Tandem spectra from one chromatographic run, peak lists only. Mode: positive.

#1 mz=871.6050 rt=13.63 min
305.097 | 8; 321.188 | 6; 364.336 | 6; 447.352 | 6; 533.248 | 29; 533.331 | 6; 535.251 | 7; 551.266 | 6; 567.330 | 6; 577.318 | 6; 592.263 | 42; 593.271 | 100; 594.276 | 42; 595.323 | 98; 596.323 | 38; 597.332 | 13; 763.466 | 6; 867.572 | 8; 867.637 | 8; 869.606 | 9; 869.669 | 9; 869.836 | 6

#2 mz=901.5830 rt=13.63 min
531.237 | 27; 532.238 | 18; 548.228 | 8; 559.230 | 26; 560.237 | 8; 563.261 | 25; 565.265 | 9; 590.239 | 9; 591.256 | 100; 592.259 | 56; 593.266 | 11; 609.266 | 8; 622.261 | 17; 623.278 | 22; 624.282 | 11; 851.497 | 12; 852.515 | 9; 870.540 | 8; 883.536 | 14; 886.538 | 8; 898.587 | 8; 901.570 | 83

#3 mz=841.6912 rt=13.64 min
109.102 | 21; 251.086 | 14; 279.086 | 100; 291.190 | 51; 292.193 | 21; 297.097 | 18; 551.250 | 18; 567.226 | 18; 585.445 | 18; 651.470 | 15; 673.465 | 20; 674.467 | 17; 733.486 | 33; 757.439 | 17; 785.578 | 19; 786.578 | 37; 837.551 | 38; 837.683 | 25; 838.555 | 28; 838.643 | 22; 839.546 | 31; 839.597 | 33

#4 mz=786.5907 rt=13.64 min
251.088 | 47; 261.076 | 21; 279.085 | 100; 281.094 | 21; 284.258 | 24; 297.094 | 33; 353.151 | 24; 505.274 | 28; 595.327 | 19; 617.399 | 41; 618.401 | 25; 621.352 | 18; 672.445 | 19; 673.448 | 22; 677.423 | 36; 678.426 | 38; 729.522 | 53; 730.522 | 31; 783.492 | 18; 783.737 | 19; 784.565 | 36; 786.582 | 68

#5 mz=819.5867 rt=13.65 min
595.326 | 1; 775.553 | 1; 791.578 | 1; 817.560 | 4; 819.579 | 100

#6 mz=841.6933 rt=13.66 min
146.116 | 22; 189.090 | 29; 219.173 | 22; 261.078 | 40; 279.088 | 97; 291.190 | 22; 297.100 | 49; 567.286 | 30; 585.447 | 33; 586.441 | 27; 673.465 | 31; 733.480 | 25; 785.574 | 39; 785.587 | 24; 785.608 | 49; 786.604 | 22; 825.593 | 23; 826.521 | 41; 826.561 | 24; 837.535 | 25; 837.619 | 24; 841.684 | 100

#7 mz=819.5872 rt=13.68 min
595.326 | 1; 775.554 | 1; 791.589 | 1; 792.590 | 1; 817.563 | 1; 819.582 | 100

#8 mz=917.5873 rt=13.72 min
480.252 | 5; 503.242 | 10; 504.246 | 3; 521.255 | 8; 522.254 | 3; 551.265 | 3; 552.273 | 14; 553.277 | 6; 565.244 | 28; 566.248 | 9; 567.249 | 3; 579.261 | 68; 580.265 | 38; 581.268 | 11; 607.254 | 11; 608.255 | 3; 639.282 | 67; 640.284 | 26; 641.285 | 8; 642.286 | 3; 799.550 | 5; 917.578 | 100

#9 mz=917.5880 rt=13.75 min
465.231 | 3; 480.253 | 6; 503.246 | 7; 521.255 | 8; 552.274 | 15; 553.276 | 7; 565.246 | 36; 566.250 | 13; 579.262 | 75; 580.267 | 38; 581.272 | 12; 607.256 | 10; 608.257 | 4; 638.273 | 3; 639.284 | 93; 640.285 | 34; 641.290 | 8; 799.554 | 4; 800.553 | 5; 843.542 | 3; 859.574 | 3; 917.581 | 100

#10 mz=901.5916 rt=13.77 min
476.261 | 4; 503.241 | 4; 504.251 | 4; 515.246 | 6; 531.238 | 25; 532.242 | 11; 550.263 | 3; 559.235 | 22; 560.235 | 8; 563.265 | 46; 564.266 | 14; 565.261 | 5; 590.252 | 9; 591.261 | 100; 592.265 | 52; 593.262 | 9; 622.280 | 18; 623.287 | 45; 624.287 | 20; 625.267 | 12; 626.276 | 3; 901.582 | 49

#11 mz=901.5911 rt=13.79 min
476.260 | 4; 503.240 | 6; 515.244 | 5; 531.240 | 25; 532.242 | 9; 549.264 | 5; 559.236 | 17; 560.239 | 9; 563.265 | 28; 564.265 | 13; 590.253 | 8; 591.262 | 100; 592.264 | 38; 593.267 | 10; 607.261 | 6; 622.278 | 10; 623.288 | 42; 624.290 | 19; 625.269 | 12; 626.263 | 5; 869.548 | 4; 901.588 | 69

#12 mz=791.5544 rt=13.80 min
128.105 | 2; 146.123 | 3; 147.123 | 3; 196.107 | 3; 207.068 | 3; 252.094 | 3; 279.088 | 3; 280.099 | 3; 297.102 | 2; 310.354 | 3; 491.338 | 3; 567.294 | 3; 582.309 | 2; 617.396 | 3; 678.435 | 3; 774.541 | 3; 775.527 | 4; 788.499 | 2; 789.464 | 3; 789.571 | 10; 789.652 | 6; 791.548 | 100

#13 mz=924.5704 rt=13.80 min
146.110 | 11; 503.244 | 14; 522.254 | 11; 537.221 | 27; 566.253 | 15; 567.247 | 17; 580.266 | 19; 581.267 | 15; 582.266 | 23; 585.223 | 11; 598.208 | 11; 613.241 | 17; 640.281 | 12; 641.285 | 20; 645.273 | 22; 646.265 | 13; 647.266 | 12; 919.594 | 16; 920.595 | 100; 921.592 | 39; 922.010 | 12; 924.575 | 30

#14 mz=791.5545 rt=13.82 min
109.099 | 2; 128.107 | 2; 146.118 | 8; 173.138 | 2; 256.208 | 2; 279.087 | 5; 279.209 | 2; 369.290 | 3; 377.414 | 2; 507.263 | 3; 508.285 | 2; 543.335 | 2; 563.297 | 3; 567.302 | 3; 568.284 | 2; 582.325 | 3; 753.682 | 2; 763.552 | 2; 771.734 | 3; 788.600 | 4; 789.582 | 9; 791.547 | 100

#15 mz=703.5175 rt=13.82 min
128.106 | 5; 131.160 | 6; 146.115 | 11; 147.125 | 5; 164.143 | 8; 230.248 | 6; 420.363 | 6; 479.255 | 14; 501.554 | 6; 589.358 | 6; 591.384 | 31; 700.537 | 4; 700.614 | 6; 701.373 | 6; 701.496 | 8; 701.532 | 6; 701.609 | 5; 701.654 | 7; 701.751 | 8; 703.510 | 100

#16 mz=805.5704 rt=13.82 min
130.165 | 7; 146.117 | 16; 245.145 | 8; 321.243 | 5; 367.265 | 5; 526.310 | 7; 595.326 | 9; 761.533 | 21; 762.546 | 8; 787.560 | 9; 788.555 | 8; 802.595 | 10; 803.546 | 24; 805.561 | 100

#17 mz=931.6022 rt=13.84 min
503.238 | 46; 517.257 | 17; 521.252 | 23; 565.239 | 90; 566.247 | 51; 567.255 | 100; 568.262 | 61; 569.263 | 26; 593.268 | 74; 594.275 | 30; 595.266 | 33; 606.245 | 18; 607.249 | 62; 608.253 | 32; 653.287 | 82; 654.294 | 35; 655.276 | 36; 655.317 | 20; 800.549 | 17; 885.554 | 24; 886.552 | 23; 901.545 | 23

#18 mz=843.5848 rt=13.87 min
146.116 | 5; 279.086 | 7; 291.190 | 5; 297.096 | 3; 479.243 | 3; 494.259 | 2; 523.283 | 4; 524.269 | 2; 539.290 | 2; 566.286 | 34; 567.293 | 100; 568.295 | 43; 569.300 | 10; 585.452 | 2; 587.463 | 3; 785.585 | 2; 841.680 | 6; 843.572 | 77

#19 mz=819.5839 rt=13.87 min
146.115 | 4; 465.204 | 3; 493.246 | 2; 535.383 | 2; 563.465 | 2; 567.299 | 2; 775.553 | 2; 816.576 | 2; 816.681 | 2; 817.080 | 2; 817.554 | 46; 817.692 | 2; 819.574 | 100

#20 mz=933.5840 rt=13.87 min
503.242 | 11; 521.251 | 16; 565.241 | 43; 566.258 | 15; 567.257 | 67; 568.262 | 54; 569.266 | 21; 593.272 | 25; 594.280 | 22; 595.260 | 11; 606.241 | 16; 607.247 | 19; 623.243 | 13; 629.235 | 15; 653.296 | 29; 654.294 | 28; 655.273 | 22; 656.276 | 12; 799.539 | 14; 902.531 | 14; 931.589 | 100; 933.574 | 90

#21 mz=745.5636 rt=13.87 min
122.097 | 4; 145.049 | 7; 146.117 | 6; 726.635 | 5; 727.587 | 4; 730.662 | 4; 742.619 | 4; 742.702 | 8; 743.349 | 4; 743.532 | 7; 743.591 | 8; 745.556 | 100

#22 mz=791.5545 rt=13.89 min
146.114 | 1; 479.240 | 1; 493.259 | 1; 523.260 | 1; 549.285 | 1; 550.293 | 1; 567.294 | 3; 569.318 | 1; 747.522 | 2; 748.518 | 1; 763.550 | 1; 764.554 | 1; 789.527 | 1; 789.581 | 1; 791.547 | 100

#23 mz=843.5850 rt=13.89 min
133.101 | 5; 146.118 | 7; 175.133 | 3; 261.079 | 4; 279.086 | 7; 291.189 | 11; 294.222 | 4; 297.099 | 5; 493.264 | 3; 522.295 | 4; 523.272 | 6; 524.275 | 4; 549.285 | 5; 566.291 | 39; 567.298 | 100; 568.302 | 36; 569.306 | 8; 585.436 | 4; 813.519 | 3; 841.556 | 7; 841.686 | 11; 843.578 | 96

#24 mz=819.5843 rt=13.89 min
146.130 | 4; 234.140 | 3; 493.261 | 3; 550.411 | 3; 567.298 | 6; 568.324 | 3; 777.804 | 4; 816.540 | 4; 817.471 | 4; 817.560 | 58; 817.744 | 3; 819.574 | 100

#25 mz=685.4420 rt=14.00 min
95.086 | 1; 122.097 | 1; 147.119 | 1; 293.153 | 1; 496.260 | 1; 497.271 | 1; 552.336 | 1; 664.449 | 1; 682.630 | 1; 683.427 | 1; 683.547 | 1; 685.433 | 100

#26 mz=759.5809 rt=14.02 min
94.066 | 10; 95.064 | 9; 100.075 | 5; 102.124 | 10; 166.126 | 6; 239.134 | 6; 363.172 | 7; 383.141 | 5; 439.207 | 6; 495.267 | 10; 496.263 | 7; 535.314 | 5; 551.324 | 16; 607.390 | 6; 647.446 | 24; 648.449 | 8; 663.453 | 27; 664.455 | 7; 755.584 | 6; 756.503 | 7; 757.551 | 7; 759.572 | 100

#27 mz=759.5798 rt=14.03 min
94.065 | 17; 95.069 | 4; 423.208 | 6; 440.209 | 5; 495.266 | 14; 496.271 | 6; 535.320 | 16; 536.339 | 4; 551.326 | 8; 552.318 | 6; 647.450 | 32; 648.452 | 9; 649.453 | 6; 663.451 | 19; 664.453 | 13; 741.565 | 3; 756.619 | 5; 757.389 | 3; 757.622 | 5; 759.573 | 100

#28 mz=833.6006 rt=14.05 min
172.111 | 7; 173.080 | 6; 173.116 | 3; 174.126 | 3; 175.120 | 7; 185.130 | 3; 563.513 | 3; 566.290 | 3; 567.294 | 6; 568.277 | 4; 578.322 | 3; 685.555 | 2; 789.568 | 5; 789.649 | 3; 790.576 | 4; 805.600 | 3; 815.582 | 8; 816.574 | 7; 830.550 | 2; 831.582 | 18; 831.720 | 2; 833.593 | 100

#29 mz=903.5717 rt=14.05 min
240.146 | 11; 503.234 | 14; 531.239 | 25; 549.247 | 16; 559.235 | 20; 563.262 | 20; 564.248 | 15; 576.228 | 12; 589.246 | 11; 591.259 | 56; 592.264 | 26; 607.252 | 94; 608.259 | 34; 609.268 | 40; 610.282 | 15; 623.286 | 13; 624.254 | 20; 624.299 | 13; 625.265 | 67; 626.269 | 23; 901.579 | 55; 903.562 | 100

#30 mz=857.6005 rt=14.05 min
193.105 | 6; 195.186 | 5; 313.131 | 6; 582.301 | 6; 583.282 | 5; 742.524 | 5; 839.576 | 10; 839.623 | 5; 840.574 | 9; 841.578 | 4; 853.580 | 7; 853.664 | 4; 854.569 | 7; 854.645 | 19; 855.546 | 5; 855.658 | 16; 855.771 | 4; 857.594 | 100

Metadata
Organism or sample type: Cyanobacteria
Mass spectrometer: maXis
Preparation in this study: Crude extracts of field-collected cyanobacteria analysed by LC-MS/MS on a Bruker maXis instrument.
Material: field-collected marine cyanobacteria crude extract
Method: maXis LC-MS/MS
Data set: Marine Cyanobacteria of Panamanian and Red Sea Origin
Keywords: cyanobacteria
MassIVE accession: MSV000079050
